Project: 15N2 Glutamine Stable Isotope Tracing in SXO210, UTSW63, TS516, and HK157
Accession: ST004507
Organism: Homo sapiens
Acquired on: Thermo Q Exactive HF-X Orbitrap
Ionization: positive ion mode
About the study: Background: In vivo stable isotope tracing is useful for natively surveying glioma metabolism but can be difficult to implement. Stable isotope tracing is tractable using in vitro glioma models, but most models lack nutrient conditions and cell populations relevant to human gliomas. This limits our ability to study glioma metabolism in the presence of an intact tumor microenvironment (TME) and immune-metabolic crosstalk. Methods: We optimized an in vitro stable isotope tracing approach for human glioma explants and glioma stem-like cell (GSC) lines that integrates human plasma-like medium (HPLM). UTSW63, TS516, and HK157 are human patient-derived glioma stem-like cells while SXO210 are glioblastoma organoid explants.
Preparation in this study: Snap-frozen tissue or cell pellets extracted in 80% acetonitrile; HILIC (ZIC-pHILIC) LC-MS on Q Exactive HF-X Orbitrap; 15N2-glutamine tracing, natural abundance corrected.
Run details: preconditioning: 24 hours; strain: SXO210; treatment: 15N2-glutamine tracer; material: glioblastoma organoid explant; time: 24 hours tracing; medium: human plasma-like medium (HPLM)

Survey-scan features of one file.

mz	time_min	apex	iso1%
139.111	13.27	3.8e4	-
192.014	13.27	3.5e4	-
376.935	13.27	3.2e4	-
174.112	13.29	4.7e4	-
300.200	13.29	3.9e4	-
182.190	13.29	3.9e4	-
347.334	13.31	5.8e4	-
235.080	13.33	6.5e4	-
213.093	13.33	5.8e4	-
433.329	13.33	5.1e4	-
168.113	13.33	4.3e4	-
82.065	13.33	3.1e4	-
403.182	13.34	7.4e4	-
122.074	13.34	6.2e4	-
151.096	13.34	5.1e4	-
129.102	13.34	5.1e4	-
212.077	13.34	5.0e4	-
356.069	13.34	4.1e4	-
382.875	13.34	3.3e4	-
353.206	13.34	3.1e4	-
339.969	13.36	6.1e4	-
216.011	13.36	3.3e4	-
194.117	13.38	2.6e5	-
311.133	13.38	1.2e5	-
118.110	13.38	3.8e4	-
150.078	13.38	3.6e4	-
176.091	13.38	3.5e4	-
81.045	13.40	8.2e4	-
387.149	13.40	5.2e4	-
370.981	13.40	4.8e4	-
206.128	13.40	4.5e4	-
209.012	13.40	3.6e4	-
194.081	13.40	3.6e4	-
297.099	13.40	3.5e4	-
122.096	13.40	3.5e4	-
122.092	13.42	5.0e4	-
227.183	13.42	5.0e4	-
215.094	13.42	4.9e4	-
98.071	13.42	4.4e4	-
179.063	13.42	3.5e4	-
453.879	13.42	3.3e4	-
193.133	13.44	8.1e4	-
284.221	13.44	7.4e4	-
296.101	13.44	5.9e4	-
127.086	13.44	4.7e4	-
235.912	13.44	4.5e4	-
115.086	13.44	4.3e4	-
155.106	13.44	3.4e4	-
220.925	13.44	3.4e4	-
96.922	13.44	3.3e4	-
127.106	13.46	4.0e4	-
281.050	13.46	3.9e4	-
172.096	13.46	3.6e4	-
325.051	13.46	3.3e4	-
352.970	13.46	3.2e4	-
468.852	13.50	1.2e5	-
355.010	13.50	5.3e4	-
141.065	13.50	4.3e4	-
198.185	13.50	3.6e4	-
449.112	13.50	3.2e4	-
122.084	13.52	2.3e5	-
185.092	13.52	6.5e4	-
304.898	13.52	5.4e4	-
238.128	13.52	3.6e4	-
210.111	13.52	3.6e4	-
299.977	13.54	8.5e4	-
344.227	13.54	6.3e4	-
213.093	13.54	6.3e4	-
459.349	13.54	4.1e4	-
117.066	13.56	6.2e4	-
101.060	13.56	5.5e4	-
190.107	13.56	4.6e4	-
241.091	13.56	4.6e4	-
114.074	13.56	4.2e4	-
209.164	13.56	4.1e4	-
496.867	13.56	3.1e4	-
158.081	13.58	6.2e4	-
370.120	13.58	6.1e4	-
391.282	13.58	5.6e4	-
198.123	13.58	4.9e4	-
236.072	13.58	4.0e4	-
112.050	13.59	5.9e4	-
251.054	13.59	5.0e4	-
126.066	13.59	3.8e4	-
384.220	13.59	3.4e4	-
145.097	13.59	3.3e4	-
454.867	13.59	3.0e4	-
212.153	13.61	1.1e5	-
212.112	13.61	6.2e4	-
130.050	13.61	5.8e4	-
158.117	13.61	3.4e4	-
332.047	13.63	5.0e4	-
315.066	13.63	4.6e4	-
212.080	13.63	3.5e4	-
72.081	13.63	3.4e4	-
208.169	13.65	1.4e5	-
109.101	13.65	8.5e4	-
212.114	13.65	4.6e4	-
95.062	13.65	4.2e4	-
397.293	13.65	3.7e4	-
